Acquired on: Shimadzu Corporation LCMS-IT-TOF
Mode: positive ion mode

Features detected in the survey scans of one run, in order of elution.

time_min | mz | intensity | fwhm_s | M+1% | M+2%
6.21 | 167.070 | 2.3e4 | 8 | - | -
6.21 | 247.387 | 2.3e4 | 5 | - | -
6.23 | 462.966 | 6.2e4 | 7 | - | -
6.25 | 262.008 | 1.3e5 | 11 | - | -
6.25 | 364.044 | 6.4e4 | 7 | - | -
6.25 | 261.309 | 1.9e4 | 6 | - | -
6.26 | 293.014 | 9.2e4 | 5 | - | -
6.26 | 616.188 | 5.9e4 | 8 | - | -
6.28 | 319.009 | 9.7e4 | 7 | - | -
6.28 | 290.998 | 9.5e4 | 4 | - | -
6.28 | 287.026 | 4.9e4 | 7 | - | -
6.28 | 311.120 | 4.6e4 | 6 | - | -
6.28 | 366.995 | 2.6e4 | 8 | - | -
6.31 | 212.518 | 2.3e4 | 9 | - | -
6.33 | 312.004 | 1.2e5 | 6 | - | -
6.35 | 361.115 | 7.6e4 | 8 | - | -
6.35 | 567.091 | 5.9e4 | 6 | - | -
6.36 | 417.172 | 3.8e4 | 11 | - | -
6.38 | 203.002 | 1.1e5 | 8 | - | -
6.38 | 395.034 | 3.6e4 | 10 | - | -
6.40 | 396.011 | 7.8e4 | 5 | - | -
6.40 | 226.975 | 4.6e4 | 19 | - | -
6.40 | 262.986 | 3.4e4 | 8 | - | -
6.46 | 463.088 | 1.3e5 | 4 | - | -
6.46 | 510.008 | 1.1e5 | 7 | - | -
6.48 | 441.060 | 8.0e4 | 8 | - | -
6.48 | 330.061 | 3.1e4 | 9 | - | -
6.48 | 247.016 | 3.1e4 | 7 | - | -
6.50 | 275.325 | 2.6e4 | 7 | - | -
6.51 | 275.402 | 2.6e4 | 7 | - | -
6.53 | 214.997 | 1.1e5 | 8 | - | -
6.53 | 163.037 | 8.8e4 | 12 | - | -
6.55 | 328.076 | 9.8e4 | 3 | - | -
6.56 | 259.288 | 8.2e4 | 6 | - | -
6.56 | 259.592 | 5.2e4 | 8 | - | -
6.56 | 293.013 | 4.8e4 | 4 | - | -
6.58 | 357.889 | 8.8e4 | 4 | - | -
6.58 | 318.101 | 6.9e4 | 5 | - | -
6.58 | 304.091 | 2.9e4 | 12 | - | -
6.60 | 396.005 | 1.4e5 | 6 | - | -
6.60 | 410.021 | 1.3e5 | 5 | - | -
6.60 | 335.126 | 1.1e5 | 3 | - | -
6.61 | 246.994 | 6.7e4 | 5 | - | -
6.61 | 175.025 | 2.0e4 | 8 | - | -
6.63 | 360.107 | 8.5e4 | 7 | - | -
6.63 | 399.102 | 5.7e4 | 5 | - | -
6.63 | 243.284 | 2.8e4 | 12 | - | -
6.63 | 243.355 | 2.6e4 | 11 | - | -
6.65 | 347.126 | 4.0e4 | 10 | - | -
6.66 | 163.042 | 1.4e5 | 10 | - | -
6.66 | 349.131 | 8.8e4 | 4 | - | -
6.66 | 415.165 | 2.6e4 | 7 | - | -
6.71 | 290.013 | 3.0e4 | 7 | - | -
6.75 | 275.325 | 3.6e4 | 10 | - | -
6.75 | 275.402 | 2.9e4 | 10 | - | -
6.76 | 266.994 | 1.2e5 | 18 | - | -
6.76 | 365.990 | 5.6e4 | 9 | - | -
6.78 | 218.995 | 1.2e5 | 6 | - | -
6.78 | 351.999 | 3.0e4 | 4 | - | -
6.80 | 375.127 | 1.0e5 | 4 | - | -
6.80 | 344.941 | 2.3e4 | 11 | - | -
6.81 | 226.976 | 4.6e4 | 8 | - | -
6.85 | 620.184 | 6.2e4 | 4 | - | -
6.85 | 465.007 | 1.9e4 | 6 | - | -
6.86 | 544.952 | 6.5e4 | 5 | - | -
6.88 | 165.053 | 6.7e4 | 14 | - | -
6.88 | 379.032 | 3.6e4 | 7 | - | -
6.91 | 245.826 | 2.3e4 | 13 | - | -
6.93 | 245.592 | 1.0e5 | 15 | - | -
6.96 | 222.080 | 1.2e5 | 7 | - | -
6.96 | 229.016 | 2.5e4 | 6 | - | -
6.98 | 178.050 | 1.1e5 | 9 | - | -
6.98 | 273.620 | 7.5e4 | 11 | - | -
7.00 | 273.310 | 8.4e4 | 7 | - | -
7.00 | 415.155 | 6.4e4 | 6 | - | -
7.01 | 289.006 | 5.1e4 | 14 | - | -
7.03 | 326.134 | 2.9e4 | 6 | - | -
7.05 | 319.135 | 1.0e5 | 7 | - | -
7.05 | 270.995 | 4.1e4 | 4 | - | -
7.05 | 286.136 | 2.3e4 | 8 | - | -
7.06 | 305.071 | 6.2e4 | 7 | - | -
7.10 | 517.185 | 8.5e4 | 7 | - | -
7.10 | 162.022 | 5.1e4 | 8 | - | -
7.13 | 212.003 | 4.9e4 | 14 | - | -
7.13 | 317.360 | 3.3e4 | 6 | - | -
7.13 | 317.236 | 3.3e4 | 6 | - | -
7.15 | 261.123 | 9.5e4 | 5 | - | -
7.15 | 237.075 | 2.3e4 | 7 | - | -
7.15 | 153.015 | 2.0e4 | 8 | - | -
7.16 | 417.171 | 1.2e5 | 11 | - | -
7.18 | 262.077 | 1.3e5 | 4 | - | -
7.20 | 389.182 | 1.1e5 | 8 | - | -
7.20 | 336.128 | 2.0e4 | 7 | - | -
7.21 | 357.117 | 1.2e5 | 5 | - | -
7.23 | 375.099 | 1.2e5 | 9 | - | -
7.23 | 246.017 | 4.3e4 | 5 | - | -
7.23 | 153.020 | 3.8e4 | 9 | - | -
7.23 | 291.095 | 2.6e4 | 7 | - | -
7.25 | 335.123 | 3.6e4 | 13 | - | -
7.35 | 378.133 | 1.0e5 | 3 | - | -
7.35 | 275.018 | 3.0e4 | 7 | - | -
7.36 | 287.337 | 9.5e4 | 5 | - | -
7.38 | 207.065 | 1.2e5 | 5 | - | -
7.40 | 287.645 | 7.2e4 | 7 | - | -
7.41 | 366.011 | 2.5e4 | 9 | - | -
7.45 | 347.124 | 1.1e5 | 10 | - | -
7.45 | 283.988 | 9.5e4 | 12 | - | -
7.48 | 509.040 | 5.9e4 | 10 | - | -
7.50 | 273.009 | 1.4e5 | 12 | - | -
7.51 | 329.113 | 1.3e5 | 8 | - | -
7.51 | 353.139 | 3.3e4 | 7 | - | -
7.53 | 178.051 | 7.5e4 | 10 | - | -
7.53 | 379.156 | 3.6e4 | 5 | - | -
7.56 | 319.144 | 7.4e4 | 6 | - | -
7.58 | 332.113 | 5.1e4 | 6 | - | -
7.58 | 372.152 | 3.6e4 | 8 | - | -
7.60 | 275.113 | 7.6e4 | 3 | - | -
7.60 | 419.192 | 2.6e4 | 9 | - | -
7.65 | 178.045 | 3.1e4 | 13 | - | -
7.66 | 346.134 | 5.6e4 | 9 | - | -
7.68 | 283.988 | 1.3e5 | 10 | - | -
7.68 | 246.993 | 5.6e4 | 7 | - | -
7.70 | 342.090 | 2.6e4 | 6 | - | -
7.73 | 511.053 | 6.2e4 | 11 | - | -
7.73 | 274.070 | 4.1e4 | 8 | - | -
7.75 | 377.145 | 8.2e4 | 8 | - | -
7.75 | 378.163 | 7.7e4 | 7 | - | -
7.78 | 311.017 | 1.2e5 | 4 | - | -
7.78 | 289.352 | 2.6e4 | 4 | - | -
7.81 | 486.112 | 6.3e4 | 10 | - | -
7.83 | 402.182 | 1.0e5 | 8 | - | -
7.83 | 403.178 | 7.2e4 | 11 | - | -
7.85 | 287.024 | 3.4e4 | 7 | - | -
7.90 | 517.106 | 1.1e5 | 7 | - | -
7.95 | 359.128 | 6.7e4 | 9 | - | -
7.96 | 285.139 | 6.6e4 | 7 | - | -
7.98 | 226.975 | 6.4e4 | 28 | - | -
8.01 | 347.134 | 1.2e5 | 4 | - | -
8.03 | 319.144 | 1.3e5 | 7 | - | -
8.03 | 215.105 | 9.6e4 | 7 | - | -
8.05 | 369.004 | 3.1e4 | 5 | - | -
8.06 | 421.137 | 9.7e4 | 11 | - | -
8.06 | 447.152 | 6.2e4 | 9 | - | -
8.08 | 178.051 | 3.9e4 | 9 | - | -
8.10 | 320.934 | 3.6e4 | 11 | - | -
8.10 | 495.127 | 2.6e4 | 14 | - | -
8.13 | 204.067 | 6.7e4 | 4 | - | -
8.15 | 295.075 | 4.6e4 | 7 | - | -
8.16 | 343.118 | 6.4e4 | 7 | - | -
8.18 | 334.129 | 2.5e4 | 4 | - | -
8.20 | 508.102 | 2.3e4 | 9 | - | -
8.21 | 283.987 | 1.2e5 | 12 | - | -
8.23 | 299.069 | 1.1e5 | 4 | - | -
8.23 | 320.935 | 1.1e5 | 4 | - | -
8.23 | 319.142 | 5.1e4 | 8 | - | -
8.23 | 337.380 | 3.3e4 | 5 | - | -
8.30 | 415.153 | 1.3e5 | 5 | - | -
8.31 | 226.975 | 6.2e4 | 16 | - | -
8.33 | 202.047 | 1.0e5 | 5 | - | -
8.33 | 265.080 | 3.3e4 | 7 | - | -
8.35 | 273.008 | 1.1e5 | 12 | - | -
8.35 | 419.182 | 8.4e4 | 7 | - | -
8.36 | 483.501 | 9.9e4 | 4 | - | -
8.38 | 227.123 | 1.3e5 | 7 | - | -
8.38 | 178.051 | 6.9e4 | 7 | - | -
8.38 | 315.098 | 2.3e4 | 9 | - | -
8.40 | 253.113 | 5.3e4 | 8 | - | -
8.40 | 326.092 | 5.0e4 | 10 | - | -
8.40 | 413.142 | 2.6e4 | 6 | - | -
8.41 | 259.026 | 2.8e4 | 6 | - | -
8.45 | 527.043 | 1.0e5 | 12 | - | -
8.45 | 590.286 | 8.4e4 | 5 | - | -
8.46 | 172.646 | 2.0e4 | 4 | - | -
8.48 | 286.087 | 4.9e4 | 6 | - | -
8.50 | 226.975 | 5.6e4 | 7 | - | -
8.55 | 403.181 | 6.4e4 | 3 | - | -
8.58 | 368.137 | 4.1e4 | 4 | - | -
8.58 | 226.983 | 3.6e4 | 9 | - | -
8.60 | 178.051 | 7.3e4 | 8 | - | -
8.63 | 417.160 | 1.4e5 | 7 | - | -
8.63 | 353.020 | 2.3e4 | 6 | - | -
8.65 | 250.965 | 6.1e4 | 13 | - | -
8.65 | 391.157 | 4.2e4 | 6 | - | -
8.65 | 261.010 | 2.0e4 | 5 | - | -
8.68 | 319.123 | 6.1e4 | 6 | - | -
8.68 | 285.001 | 5.3e4 | 7 | - | -
8.68 | 398.155 | 4.6e4 | 9 | - | -
8.70 | 358.091 | 4.1e4 | 6 | - | -
8.70 | 433.119 | 3.3e4 | 6 | - | -
8.75 | 306.993 | 5.7e4 | 12 | - | -
8.76 | 433.205 | 7.1e4 | 8 | - | -
8.78 | 319.134 | 1.3e5 | 9 | - | -
8.78 | 290.012 | 3.1e4 | 10 | - | -
8.80 | 226.975 | 4.8e4 | 11 | - | -
8.81 | 201.111 | 1.2e5 | 5 | - | -
8.85 | 289.162 | 1.3e5 | 8 | - | -
8.86 | 415.143 | 8.1e4 | 8 | - | -
8.86 | 691.129 | 7.9e4 | 11 | - | -
8.86 | 348.148 | 4.2e4 | 8 | - | -
8.88 | 229.017 | 8.1e4 | 8 | - | -
8.90 | 360.116 | 2.3e4 | 9 | - | -
8.91 | 309.101 | 1.4e5 | 6 | - | -
8.98 | 305.067 | 2.8e4 | 5 | - | -
9.00 | 226.978 | 7.6e4 | 5 | - | -
9.01 | 393.165 | 1.3e5 | 5 | - | -
9.01 | 307.030 | 1.1e5 | 6 | - | -
9.03 | 332.113 | 9.9e4 | 3 | - | -
9.03 | 178.051 | 7.6e4 | 9 | - | -
9.05 | 519.056 | 1.1e5 | 9 | - | -
9.05 | 305.969 | 3.6e4 | 49 | - | -
9.06 | 365.178 | 1.2e5 | 12 | - | -
9.06 | 499.072 | 9.2e4 | 10 | - | -
9.06 | 172.100 | 2.6e4 | 7 | - | -
9.10 | 382.192 | 1.2e5 | 4 | - | -
9.15 | 459.091 | 2.3e4 | 7 | - | -
9.16 | 283.987 | 1.3e5 | 15 | - | -
9.16 | 513.067 | 8.9e4 | 10 | - | -
9.16 | 445.468 | 4.0e4 | 4 | - | -
9.18 | 481.100 | 9.7e4 | 5 | - | -
9.18 | 382.032 | 3.6e4 | 6 | - | -
9.18 | 450.093 | 3.0e4 | 8 | - | -
9.20 | 286.038 | 2.3e4 | 7 | - | -
9.21 | 346.132 | 1.2e5 | 6 | - | -
9.21 | 277.124 | 4.4e4 | 7 | - | -
9.23 | 409.073 | 3.0e4 | 9 | - | -
9.33 | 291.089 | 1.4e5 | 5 | - | -
9.36 | 289.167 | 5.0e4 | 5 | - | -
9.40 | 501.193 | 8.3e4 | 9 | - | -
9.41 | 352.020 | 9.9e4 | 4 | - | -
9.43 | 415.165 | 4.3e4 | 9 | - | -
9.45 | 369.118 | 9.2e4 | 6 | - | -
9.46 | 431.188 | 1.2e5 | 6 | - | -
9.48 | 380.172 | 1.2e5 | 7 | - | -
9.51 | 513.069 | 1.2e5 | 6 | - | -
9.53 | 447.105 | 3.6e4 | 6 | - | -
9.53 | 429.171 | 2.6e4 | 7 | - | -
9.55 | 410.514 | 1.4e5 | 4 | - | -
9.55 | 410.387 | 1.2e5 | 4 | - | -
9.55 | 236.961 | 6.3e4 | 7 | - | -
9.55 | 204.768 | 4.0e4 | 4 | - | -
9.55 | 304.121 | 3.0e4 | 5 | - | -
9.56 | 393.526 | 9.2e4 | 4 | - | -
9.58 | 345.156 | 9.2e4 | 10 | - | -
9.58 | 337.039 | 9.0e4 | 11 | - | -
9.58 | 393.431 | 6.1e4 | 4 | - | -
9.60 | 337.032 | 3.8e4 | 6 | - | -
9.60 | 335.016 | 2.8e4 | 4 | - | -
9.65 | 513.078 | 3.9e4 | 8 | - | -
9.68 | 405.176 | 9.0e4 | 4 | - | -
9.73 | 387.200 | 1.2e5 | 5 | - | -
9.75 | 224.042 | 4.8e4 | 6 | - | -
9.75 | 334.427 | 3.6e4 | 7 | - | -
9.76 | 334.350 | 6.3e4 | 9 | - | -
9.76 | 253.344 | 4.1e4 | 9 | - | -
9.78 | 333.758 | 9.7e4 | 10 | - | -
9.91 | 211.043 | 4.3e4 | 8 | - | -
9.91 | 517.042 | 3.9e4 | 12 | - | -
9.95 | 363.365 | 5.9e4 | 7 | - | -
9.96 | 363.238 | 5.9e4 | 7 | - | -
9.98 | 363.812 | 2.0e4 | 7 | - | -
10.00 | 367.196 | 1.2e5 | 4 | - | -
10.00 | 214.111 | 4.8e4 | 7 | - | -
10.01 | 306.131 | 2.6e4 | 4 | - | -
10.03 | 505.255 | 4.3e4 | 9 | - | -
10.05 | 554.098 | 1.1e5 | 6 | - | -
10.06 | 475.163 | 5.3e4 | 6 | - | -
10.06 | 575.090 | 4.8e4 | 6 | - | -
10.08 | 405.179 | 9.4e4 | 5 | - | -
10.08 | 431.188 | 9.2e4 | 4 | - | -
10.10 | 299.004 | 8.1e4 | 11 | - | -
10.11 | 384.931 | 5.6e4 | 7 | - | -
10.20 | 334.012 | 6.6e4 | 6 | - | -
10.21 | 268.461 | 5.6e4 | 5 | - | -
10.21 | 391.263 | 2.3e4 | 7 | - | -
10.23 | 293.102 | 4.0e4 | 8 | - | -
10.26 | 307.083 | 7.0e4 | 7 | - | -
10.26 | 509.160 | 3.8e4 | 7 | - | -
10.28 | 447.127 | 1.2e5 | 5 | - | -
10.30 | 178.051 | 3.6e4 | 27 | - | -
10.31 | 503.252 | 2.6e4 | 14 | - | -
10.33 | 394.059 | 2.0e4 | 7 | - | -
10.35 | 226.975 | 3.1e4 | 14 | - | -
10.41 | 520.914 | 3.9e4 | 4 | - | -
10.48 | 434.143 | 7.7e4 | 7 | - | -
10.50 | 317.113 | 5.3e4 | 13 | - | -
10.51 | 268.157 | 1.1e5 | 7 | - | -
10.53 | 385.179 | 9.9e4 | 6 | - | -
10.53 | 291.095 | 5.8e4 | 6 | - | -
10.53 | 503.240 | 2.3e4 | 12 | - | -
10.55 | 355.132 | 8.8e4 | 8 | - | -
10.55 | 245.137 | 6.1e4 | 8 | - | -
10.56 | 287.106 | 3.6e4 | 7 | - | -
10.60 | 461.147 | 8.9e4 | 6 | - | -
10.60 | 501.234 | 7.4e4 | 5 | - | -
10.61 | 203.126 | 1.3e5 | 4 | - | -
10.66 | 204.966 | 6.4e4 | 9 | - | -
10.68 | 384.940 | 5.6e4 | 11 | - | -
10.70 | 257.083 | 2.0e4 | 10 | - | -
10.73 | 301.133 | 8.2e4 | 8 | - | -
10.76 | 263.005 | 4.9e4 | 17 | - | -
10.76 | 351.370 | 1.7e4 | 7 | - | -
10.78 | 229.017 | 8.2e4 | 17 | - | -
10.81 | 322.376 | 8.7e4 | 11 | - | -
10.81 | 405.007 | 6.6e4 | 11 | - | -
10.91 | 681.061 | 1.2e5 | 6 | - | -
10.91 | 450.996 | 8.3e4 | 7 | - | -
10.93 | 390.030 | 1.0e5 | 11 | - | -
10.93 | 448.915 | 8.2e4 | 6 | - | -
10.95 | 337.373 | 3.7e4 | 6 | - | -
10.95 | 178.051 | 1.7e4 | 7 | - | -
10.96 | 337.253 | 2.0e4 | 6 | - | -
10.98 | 226.976 | 5.4e4 | 9 | - | -
10.98 | 245.137 | 3.0e4 | 7 | - | -
11.00 | 327.108 | 1.3e5 | 4 | - | -
11.00 | 343.023 | 6.1e4 | 18 | - | -
11.01 | 283.120 | 2.8e4 | 6 | - | -
11.08 | 349.210 | 8.1e4 | 4 | - | -
11.10 | 416.991 | 1.3e5 | 13 | - | -
11.13 | 349.347 | 8.1e4 | 14 | - | -
11.13 | 269.352 | 1.7e4 | 9 | - | -
11.15 | 253.344 | 1.1e5 | 4 | - | -
11.15 | 178.051 | 2.3e4 | 5 | - | -
11.16 | 365.003 | 6.3e4 | 11 | - | -
11.20 | 318.135 | 5.1e4 | 8 | - | -
11.26 | 389.032 | 1.3e5 | 7 | - | -
11.26 | 531.086 | 5.1e4 | 12 | - | -
11.28 | 290.998 | 4.8e4 | 10 | - | -
11.30 | 321.369 | 3.6e4 | 17 | - | -
11.33 | 530.071 | 1.2e5 | 17 | - | -
11.38 | 417.111 | 2.3e4 | 7 | - | -
11.51 | 154.973 | 3.5e4 | 8 | - | -
11.61 | 275.006 | 1.0e5 | 6 | - | -
11.66 | 268.158 | 2.7e4 | 5 | - | -
11.68 | 319.123 | 1.3e5 | 6 | - | -
11.68 | 275.095 | 1.1e5 | 11 | - | -
11.70 | 383.163 | 5.3e4 | 17 | - | -
11.70 | 276.093 | 3.3e4 | 13 | - | -
11.71 | 373.180 | 1.3e5 | 6 | - | -
11.71 | 487.249 | 3.2e4 | 10 | - | -
11.75 | 204.966 | 7.3e4 | 8 | - | -
11.76 | 162.021 | 7.3e4 | 4 | - | -
11.78 | 399.065 | 3.8e4 | 8 | - | -
11.80 | 273.076 | 9.0e4 | 13 | - | -
11.81 | 254.136 | 4.8e4 | 6 | - | -
11.81 | 353.378 | 2.2e4 | 8 | - | -
11.83 | 204.974 | 5.3e4 | 11 | - | -
11.85 | 353.465 | 2.3e4 | 7 | - | -
11.85 | 249.319 | 1.7e4 | 7 | - | -
11.86 | 421.028 | 9.6e4 | 7 | - | -
11.86 | 154.974 | 3.5e4 | 5 | - | -
11.90 | 371.039 | 1.2e5 | 3 | - | -
11.90 | 203.126 | 4.4e4 | 4 | - | -
11.91 | 415.197 | 1.4e5 | 7 | - | -
11.95 | 404.199 | 6.3e4 | 5 | - | -
12.00 | 389.185 | 2.3e4 | 5 | - | -
12.03 | 198.113 | 9.4e4 | 4 | - | -
12.06 | 275.008 | 5.9e4 | 18 | - | -
12.10 | 178.051 | 4.9e4 | 12 | - | -
12.10 | 249.966 | 3.3e4 | 17 | - | -
12.10 | 239.074 | 2.6e4 | 8 | - | -
12.11 | 485.233 | 2.6e4 | 9 | - | -
12.15 | 277.016 | 6.2e4 | 4 | - | -
12.15 | 487.246 | 4.7e4 | 11 | - | -
12.20 | 204.973 | 3.9e4 | 11 | - | -
12.26 | 277.022 | 1.1e5 | 6 | - | -
12.28 | 288.095 | 5.9e4 | 8 | - | -
12.28 | 243.068 | 4.9e4 | 4 | - | -
12.46 | 233.093 | 6.4e4 | 7 | - | -
12.48 | 233.096 | 5.6e4 | 8 | - | -
12.48 | 365.159 | 3.0e4 | 8 | - | -
12.71 | 328.121 | 1.4e5 | 9 | - | -
12.71 | 316.124 | 6.9e4 | 4 | - | -
12.81 | 467.193 | 4.5e4 | 5 | - | -
12.85 | 443.154 | 9.1e4 | 6 | - | -
12.91 | 347.018 | 4.6e4 | 15 | - | -
12.95 | 339.976 | 2.3e4 | 9 | - | -
13.08 | 415.203 | 1.1e5 | 9 | - | -
13.18 | 368.125 | 5.8e4 | 6 | - | -
13.30 | 178.051 | 2.3e4 | 8 | - | -
13.31 | 331.133 | 3.4e4 | 5 | - | -
13.33 | 401.207 | 3.6e4 | 9 | - | -
13.53 | 422.989 | 5.0e4 | 12 | - | -
13.58 | 257.083 | 7.0e4 | 4 | - | -
13.60 | 319.175 | 2.7e4 | 9 | - | -
13.65 | 438.976 | 3.3e4 | 10 | - | -
13.78 | 554.334 | 1.0e5 | 4 | - | -
13.80 | 422.979 | 4.3e4 | 10 | - | -
13.85 | 178.051 | 6.6e4 | 5 | - | -
13.88 | 249.958 | 2.6e4 | 7 | - | -
13.93 | 422.986 | 1.1e5 | 7 | 29 | -
13.93 | 384.931 | 2.6e4 | 14 | - | -
14.11 | 424.989 | 2.3e4 | 7 | - | -
14.18 | 199.992 | 7.3e4 | 30 | 36 | -
14.23 | 524.284 | 7.9e4 | 5 | - | -
14.28 | 249.965 | 3.9e4 | 13 | - | -
14.28 | 418.033 | 2.3e4 | 16 | - | -
14.30 | 204.971 | 1.1e5 | 11 | - | -
14.30 | 384.940 | 6.1e4 | 5 | - | -
14.31 | 178.051 | 2.7e4 | 10 | - | -
14.46 | 249.319 | 2.3e4 | 105 | - | -
